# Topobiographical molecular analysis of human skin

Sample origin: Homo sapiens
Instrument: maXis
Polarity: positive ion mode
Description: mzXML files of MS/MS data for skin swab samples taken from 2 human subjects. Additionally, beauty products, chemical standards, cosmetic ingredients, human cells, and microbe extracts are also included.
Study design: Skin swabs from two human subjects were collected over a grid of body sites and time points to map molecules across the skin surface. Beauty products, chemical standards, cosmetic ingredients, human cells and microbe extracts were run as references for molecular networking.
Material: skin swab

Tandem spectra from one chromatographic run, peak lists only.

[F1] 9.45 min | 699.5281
m/e = 115.112 173.153 231.192 243.177 369.262 429.281 687.490 687.999 695.531 696.008 696.511 697.011 697.514 698.016
Int. = 3.7 4.9 2.6 2.0 2.5 2.7 2.4 4.0 2.3 78.6 100.0 53.2 10.4 7.8

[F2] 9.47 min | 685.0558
m/e = 115.111 117.090 173.153 174.155 175.136 231.195 233.174 269.719 270.220 272.199 289.237 291.215 298.742 299.241 301.217 327.759 356.781 357.284 444.335 676.172 682.165 682.847
Int. = 56.7 25.6 100.0 21.1 17.8 31.3 27.1 37.4 17.5 14.8 14.8 30.4 36.1 23.5 13.0 32.8 20.8 20.2 16.9 14.5 16.9 15.7

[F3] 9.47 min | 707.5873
m/e = 115.113 117.091 233.172 284.259 298.729 324.301 358.257 365.137 366.140 380.275 495.260 692.483 696.499 699.029 699.531 700.036 703.991 704.502 704.623 705.005 705.792 706.028
Int. = 26.2 11.8 14.3 10.1 9.7 9.7 10.1 100.0 45.1 11.8 12.7 12.2 10.5 16.4 11.0 15.2 59.5 62.0 14.8 42.2 9.7 11.4

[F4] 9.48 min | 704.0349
m/e = 115.110 174.164 175.133 227.208 255.228 281.247 307.251 309.280 310.279 363.249 365.135 366.135 376.401 628.198 699.996 700.491 700.870 701.004 701.542 701.856 702.488 702.526
Int. = 17.2 19.8 17.6 15.9 19.4 14.5 11.9 11.9 10.1 11.5 100.0 20.3 10.6 12.8 44.5 55.9 15.0 19.4 22.5 11.5 14.1 19.4

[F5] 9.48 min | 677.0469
m/e = 115.113 116.115 173.154 174.162 189.144 231.152 231.194 233.171 255.236 262.254 280.264 283.263 284.262 289.257 337.108 349.260 365.137 366.147 466.344 667.518 675.474 675.518
Int. = 13.4 10.3 47.4 17.0 14.6 10.3 26.9 17.4 14.2 13.8 15.8 13.8 13.8 11.1 33.6 12.3 100.0 30.0 12.6 13.8 19.4 15.0

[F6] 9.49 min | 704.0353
m/e = 115.112 117.092 173.154 283.268 290.235 299.736 365.134 366.141 518.041 685.956 695.998 696.992 698.146 699.538 699.991 700.489 700.863 701.001 701.525 702.034 702.193 702.529
Int. = 31.9 53.6 44.0 17.5 17.5 18.7 100.0 31.3 16.3 16.9 24.1 19.9 18.1 25.3 92.8 91.6 35.5 33.7 39.8 17.5 24.1 34.9

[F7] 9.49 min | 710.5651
m/e = 115.110 117.089 173.154 240.907 243.190 365.136 366.139 409.281 551.333 607.397 618.360 682.731 685.461 706.489 706.977 707.478 707.550 707.717 708.050 708.488 708.550 709.052
Int. = 5.8 8.7 19.0 4.9 5.2 34.4 12.2 4.9 7.8 6.0 5.6 4.9 5.4 9.9 28.1 10.3 100.0 5.2 99.8 8.5 66.0 9.9

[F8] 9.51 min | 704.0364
m/e = 101.098 115.111 117.089 173.129 173.153 231.194 309.275 365.134 695.480 695.978 696.517 699.525 699.995 700.488 700.860 700.997 701.203 701.493 701.548 701.855 702.180 702.522
Int. = 10.9 23.5 17.0 12.5 33.6 30.3 23.1 100.0 18.2 14.2 17.0 18.2 86.6 40.5 21.5 30.3 16.2 23.9 27.9 13.8 39.7 22.3

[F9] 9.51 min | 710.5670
m/e = 118.097 141.106 173.152 223.098 247.196 255.161 323.291 347.289 365.135 366.142 367.134 695.056 699.043 706.475 706.972 707.492 707.548 707.919 707.975 708.047 708.551 709.047
Int. = 4.7 4.5 7.4 3.9 4.2 4.4 4.2 4.8 27.2 6.8 5.6 4.8 5.8 11.1 18.4 7.4 100.0 3.9 8.4 90.8 29.7 16.1

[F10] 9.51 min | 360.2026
m/e = 105.033 106.036 107.965 141.108 160.990 163.074 164.078 225.223 300.215 340.351
Int. = 18.2 5.7 17.7 5.4 5.4 100.0 13.6 5.2 6.5 6.2

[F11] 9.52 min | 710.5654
m/e = 115.111 159.148 173.153 175.133 186.125 298.756 365.134 366.141 495.265 551.329 685.513 699.029 705.866 706.471 706.978 707.381 707.475 707.545 707.977 708.048 708.550 709.049
Int. = 7.4 5.1 11.8 4.3 4.3 3.9 38.5 11.1 4.3 5.9 4.5 7.2 4.0 13.0 19.0 5.2 14.7 100.0 11.5 98.5 56.2 31.0

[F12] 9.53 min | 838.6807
m/e = 115.113 117.092 173.151 194.149 231.193 233.171 252.235 309.280 369.253 380.283 438.781 522.743 632.920 696.015 698.482 698.977 699.491 759.941 836.117 836.601 836.698 837.146
Int. = 97.6 53.7 82.9 51.2 85.4 65.9 56.1 80.5 51.2 53.7 56.1 51.2 63.4 51.2 100.0 51.2 70.7 61.0 53.7 73.2 56.1 56.1

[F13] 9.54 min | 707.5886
m/e = 115.111 117.087 173.152 231.190 281.249 284.812 298.739 365.135 366.141 483.350 551.331 552.326 663.452 694.563 699.034 703.997 704.499 704.605 704.994 705.502 705.613 705.998
Int. = 14.6 7.6 16.3 16.6 20.5 7.4 9.6 61.7 22.7 8.1 7.2 9.4 7.8 8.1 9.4 53.6 100.0 16.6 28.5 34.9 8.3 9.6

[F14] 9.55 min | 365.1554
m/e = 106.043 135.004 149.025 163.075 209.886 241.256 243.102 298.962 312.280 347.321 348.257
Int. = 45.4 45.4 43.2 84.1 43.2 43.2 100.0 52.3 54.5 45.4 47.7

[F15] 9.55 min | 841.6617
m/e = 101.094 115.076 115.110 116.116 117.092 173.156 175.133 185.139 231.197 233.173 259.912 495.759 615.500 698.475 698.989 704.617 831.249 838.234 838.639 839.135 839.633 840.140
Int. = 8.5 9.6 21.3 11.4 8.8 37.5 10.3 8.1 15.8 14.3 8.8 8.8 10.7 11.0 17.3 8.8 8.8 8.1 100.0 91.2 69.1 44.8

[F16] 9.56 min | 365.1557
m/e = 107.962 163.075 179.089 211.094 214.971 243.096 259.099
Int. = 91.3 100.0 86.9 82.6 82.6 91.3 100.0

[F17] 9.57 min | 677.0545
m/e = 117.091 119.084 173.154 175.129 176.133 194.970 227.206 233.174 255.227 283.263 284.270 291.215 337.104 349.258 365.135 366.141 420.376 421.179 465.831 502.707 523.385 674.475
Int. = 17.6 9.0 41.0 14.8 9.0 10.7 9.0 20.9 14.3 35.3 13.1 14.8 60.3 13.1 100.0 15.6 9.4 9.0 11.1 10.7 11.5 11.5

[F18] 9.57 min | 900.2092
m/e = 115.111 117.092 157.098 173.153 175.134 231.198 233.174 289.237 291.212 347.263 365.788 445.317 540.414 659.477 775.504 889.153 896.681 897.182 897.336 897.679 898.179 898.679
Int. = 5.0 7.0 5.4 35.4 12.4 14.4 6.0 6.8 10.0 6.8 5.0 6.8 5.2 4.8 5.2 6.8 73.2 100.0 6.4 70.6 29.6 12.4

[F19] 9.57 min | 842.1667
m/e = 115.110 117.091 157.125 173.152 174.152 215.158 231.190 233.175 291.208 439.728 572.970 588.460 672.426 831.548 838.637 839.135 839.467 839.547 839.642 840.145 840.492 840.645
Int. = 10.0 9.7 8.4 15.6 6.7 6.7 11.7 25.3 8.6 7.8 7.0 8.6 11.4 7.5 87.7 100.0 8.1 7.0 52.3 44.0 7.8 8.9

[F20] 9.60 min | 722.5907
m/e = 115.109 141.160 173.156 231.195 233.174 271.219 283.265 307.263 365.133 427.310 467.300 587.452 705.506 706.503 707.445 715.016 716.524 720.198 720.547 720.628 720.783 721.028
Int. = 34.6 21.3 35.4 24.4 18.1 22.8 35.4 18.1 26.8 20.5 19.7 26.0 100.0 37.0 18.1 26.0 19.7 22.0 20.5 56.7 36.2 21.3

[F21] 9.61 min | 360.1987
m/e = 105.035 106.037 107.965 163.076 164.079 192.941 233.200 258.057 294.985
Int. = 21.7 5.3 17.4 100.0 12.4 4.5 5.8 5.8 5.3

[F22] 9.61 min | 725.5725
m/e = 101.095 115.112 116.116 173.154 233.181 243.178 298.747 301.211 307.758 325.333 337.105 562.415 579.351 705.512 706.498 717.522 722.067 722.286 722.553 723.054 723.549 724.060
Int. = 5.8 6.9 5.5 11.8 15.5 5.5 6.9 5.5 6.5 6.9 6.7 8.1 6.9 7.6 9.0 6.0 6.5 5.8 93.3 100.0 33.5 18.9

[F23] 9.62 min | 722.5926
m/e = 115.112 117.090 157.121 173.152 175.134 231.195 272.704 407.300 579.362 582.916 600.710 685.462 705.503 706.502 707.497 714.036 714.540 714.878 715.037 719.496 720.545 720.662
Int. = 51.7 24.5 34.7 100.0 34.7 38.8 19.7 21.1 34.7 18.4 21.1 18.4 88.5 24.5 20.4 80.3 32.7 23.1 27.9 19.7 24.5 19.7

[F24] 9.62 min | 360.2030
m/e = 89.999 105.034 106.037 107.965 163.075 164.075 192.943 273.144 283.054
Int. = 5.7 34.6 6.3 3.8 100.0 10.9 4.6 5.2 5.7

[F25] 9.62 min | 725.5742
m/e = 115.113 117.090 119.085 173.152 175.151 231.194 233.177 269.721 291.217 371.242 467.296 705.502 706.500 714.041 714.547 715.045 716.515 716.872 722.551 723.054 723.555 724.057
Int. = 8.5 11.2 6.7 11.1 5.3 4.6 4.8 5.6 4.6 4.5 4.9 9.6 5.7 4.8 8.2 4.1 10.1 4.1 100.0 69.4 35.5 11.2

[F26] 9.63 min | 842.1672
m/e = 115.111 117.091 133.089 173.152 174.159 175.133 214.150 231.196 233.177 243.187 313.197 327.762 337.099 545.360 678.488 838.639 838.921 839.139 839.641 840.039 840.139 840.644
Int. = 8.9 4.3 7.0 29.5 5.2 6.0 5.2 17.8 12.9 4.8 7.0 5.2 3.7 6.0 4.2 86.7 4.6 100.0 60.5 4.2 20.0 6.4

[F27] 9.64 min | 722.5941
m/e = 115.075 115.112 117.091 118.092 173.153 175.132 231.196 233.174 283.262 311.222 327.755 350.263 384.926 406.310 429.298 705.498 706.509 714.041 714.544 720.216 720.624 720.682
Int. = 11.7 33.9 50.0 12.1 100.0 27.4 30.6 14.5 31.8 12.1 17.7 13.3 14.5 12.5 14.9 57.6 14.1 28.2 39.9 14.5 16.9 12.9

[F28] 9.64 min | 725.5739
m/e = 115.111 117.091 173.153 175.131 231.195 233.175 269.721 270.218 347.277 356.779 563.392 579.358 705.502 706.503 714.042 714.540 715.039 717.018 722.552 723.054 723.556 724.057
Int. = 8.1 12.7 17.0 4.8 4.5 3.0 5.0 3.2 3.2 2.9 2.6 3.0 3.5 5.0 4.0 5.2 2.7 3.3 100.0 99.5 59.1 13.7

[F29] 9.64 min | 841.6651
m/e = 115.111 117.090 173.154 175.130 231.195 233.171 289.237 365.134 429.284 737.498 830.100 830.141 830.616 831.641 838.132 838.554 838.636 838.872 839.137 839.279 839.639 840.138
Int. = 10.3 8.5 13.6 4.3 11.2 6.0 2.7 2.3 2.4 2.2 4.1 2.5 2.6 2.5 3.0 2.3 65.7 3.0 100.0 2.4 69.6 17.8

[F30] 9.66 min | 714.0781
m/e = 115.111 117.089 173.153 214.153 231.194 243.174 269.718 270.226 278.722 298.740 299.237 301.219 332.243 337.266 347.282 359.269 376.886 420.302 577.479 656.010 697.611 712.506
Int. = 60.7 38.1 100.0 27.4 81.0 44.0 48.8 38.1 28.6 73.8 27.4 33.3 27.4 28.6 47.6 29.8 28.6 35.7 28.6 29.8 28.6 34.5

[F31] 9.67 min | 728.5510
m/e = 173.154 214.156 231.192 243.176 289.236 301.218 309.281 311.225 330.243 347.275 369.260 371.241 429.280 601.411 725.031 725.532 725.922 726.033 726.534 727.037
Int. = 10.0 2.9 3.5 3.0 2.1 2.1 3.4 2.2 2.5 3.0 2.0 3.0 2.7 2.1 75.7 100.0 2.0 64.3 16.8 11.2

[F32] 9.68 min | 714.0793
m/e = 115.112 117.089 173.153 231.198 233.176 269.720 289.239 298.742 299.233 301.213 307.754 325.256 327.763 330.235 336.770 356.782 357.279 385.804 394.815 415.326 548.834 562.411
Int. = 34.5 25.0 100.0 66.9 29.1 37.8 54.1 32.4 29.7 18.2 16.9 17.6 66.2 18.2 16.9 44.6 17.6 16.9 22.3 22.3 21.6 21.6

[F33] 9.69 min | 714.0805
m/e = 115.113 117.091 173.152 175.133 231.195 232.198 233.175 243.174 269.719 270.226 272.193 298.740 299.241 308.247 327.763 330.238 347.281 359.260 385.807 388.279 405.321 711.539
Int. = 29.8 25.9 100.0 27.5 59.1 22.5 48.8 15.3 37.0 16.4 15.6 32.0 22.5 14.5 29.8 14.1 13.7 15.6 14.1 17.6 16.0 17.6

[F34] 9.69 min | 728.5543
m/e = 115.111 173.154 231.197 330.235 717.011 725.031 725.533 726.034 726.535 727.034
Int. = 3.0 6.0 2.5 2.1 2.1 58.0 100.0 47.0 13.2 6.2

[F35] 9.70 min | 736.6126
m/e = 107.966 115.112 117.092 125.945 173.149 215.167 255.231 261.109 270.247 309.276 334.774 363.165 421.743 487.885 699.061 732.563 733.015 733.520 734.025 734.512 734.582 735.026
Int. = 27.1 30.2 32.3 27.1 62.5 28.1 42.7 33.3 39.6 30.2 26.1 33.3 25.0 25.0 29.2 32.3 35.4 100.0 77.1 41.7 28.1 28.1

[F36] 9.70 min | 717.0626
m/e = 115.111 117.090 173.153 174.157 231.195 232.198 233.172 289.239 299.242 327.760 328.263 330.237 330.737 347.280 356.785 357.293 359.254 598.465 714.039 714.542 715.043 715.542
Int. = 13.5 19.8 34.8 10.8 22.2 9.9 16.8 10.1 12.9 15.3 13.1 8.0 9.7 11.6 7.5 11.2 10.1 8.8 100.0 66.3 57.4 29.2

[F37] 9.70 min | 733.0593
m/e = 101.062 157.131 173.156 231.195 233.175 269.243 298.279 347.286 369.799 421.787 442.848 521.304 577.476 714.532 729.013 729.516 730.016 730.526 730.581 730.906 731.228 731.556
Int. = 20.6 26.5 39.2 21.6 36.3 30.4 21.6 20.6 21.6 21.6 20.6 20.6 22.5 20.6 84.4 30.4 100.0 28.4 55.9 58.8 37.3 29.4

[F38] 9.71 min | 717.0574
m/e = 115.111 117.091 173.153 175.135 214.158 231.194 233.176 269.719 270.219 272.197 291.219 298.741 299.243 301.716 327.757 356.780 357.284 414.819 714.038 714.540 715.039 715.546
Int. = 32.9 11.4 62.5 10.5 10.8 35.5 15.4 17.7 10.3 9.4 9.9 17.8 13.0 16.0 13.4 11.4 12.1 14.9 87.3 100.0 33.8 25.6

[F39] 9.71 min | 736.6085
m/e = 115.076 115.109 116.117 117.091 173.151 175.135 255.236 269.246 339.237 398.283 569.824 598.115 685.429 728.045 728.566 732.642 733.020 733.281 733.392 733.521 734.017 734.510
Int. = 14.8 13.7 12.0 25.7 50.3 18.6 19.1 18.6 13.7 14.2 14.2 14.2 15.3 19.1 12.6 12.0 80.9 12.6 12.0 100.0 50.8 37.7

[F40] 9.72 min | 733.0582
m/e = 115.111 116.114 117.092 233.176 255.231 269.246 272.186 281.246 323.295 328.254 337.111 340.106 445.254 589.467 725.521 729.012 729.515 730.541 730.651 731.085 731.233 731.548
Int. = 30.2 20.1 24.2 26.2 29.5 16.8 16.8 23.5 22.1 18.8 26.8 16.1 22.8 16.1 19.5 100.0 30.9 24.2 17.4 18.8 61.1 56.4

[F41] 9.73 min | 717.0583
m/e = 115.111 117.090 173.153 174.153 175.134 214.154 231.194 233.174 243.175 269.719 272.199 289.238 291.218 298.737 327.762 330.238 347.279 356.784 714.040 714.540 715.042 715.541
Int. = 33.7 14.1 51.4 9.7 7.2 11.7 35.0 20.7 11.8 19.9 9.2 13.9 8.4 11.0 12.0 9.9 8.3 8.9 96.6 100.0 46.8 19.7

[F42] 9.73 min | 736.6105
m/e = 115.109 117.090 133.092 158.968 173.151 233.181 255.224 269.244 399.120 437.991 580.901 669.949 725.007 728.054 728.562 733.010 733.518 733.861 734.021 734.226 734.521 735.010
Int. = 17.3 18.2 9.8 9.8 18.7 9.8 9.8 19.6 12.9 12.9 11.1 10.7 10.2 14.2 10.7 74.2 100.0 10.2 56.4 15.1 38.2 16.0

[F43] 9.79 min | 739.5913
m/e = 107.968 117.101 159.118 204.156 214.968 243.937 292.143 292.222 347.275 400.818 417.791 547.397 714.029 735.990 736.498 736.569 736.999 737.072 737.347 737.575 737.735 738.070
Int. = 8.7 8.0 8.0 7.0 7.0 8.0 7.3 7.3 7.3 8.7 8.7 8.7 8.0 30.7 25.3 100.0 25.0 91.4 10.3 49.3 7.3 12.3

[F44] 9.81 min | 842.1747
m/e = 115.110 117.091 173.154 174.156 175.133 185.133 231.199 233.176 234.173 289.236 291.222 371.240 427.302 545.359 830.135 838.638 838.989 839.138 839.641 840.138 840.254 840.649
Int. = 9.0 7.4 17.2 5.5 6.0 3.1 7.6 9.4 5.0 4.8 3.8 3.6 3.0 2.7 3.1 72.7 2.7 100.0 65.7 34.7 2.7 10.6

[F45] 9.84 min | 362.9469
m/e = 105.033 129.988 141.115 158.961 163.076 164.076 226.954 361.157
Int. = 29.7 54.7 32.8 75.0 100.0 71.9 48.4 34.4

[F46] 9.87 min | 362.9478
m/e = 90.977 105.035 136.046 158.968 163.075 164.078 226.951 227.958 243.193 279.161 294.941 323.892 347.319 361.348
Int. = 25.0 22.7 29.5 22.7 54.5 38.6 100.0 20.5 22.7 27.3 15.9 26.1 21.6 21.6

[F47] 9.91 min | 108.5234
m/e = 89.005 90.506 98.514 98.960 99.512
Int. = 7.2 29.1 5.1 8.5 100.0

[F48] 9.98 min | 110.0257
m/e = 89.902 90.005 92.904 98.013 98.963 99.013 100.015 101.011 110.023
Int. = 12.0 12.0 11.5 10.4 10.9 100.0 10.4 13.5 10.4
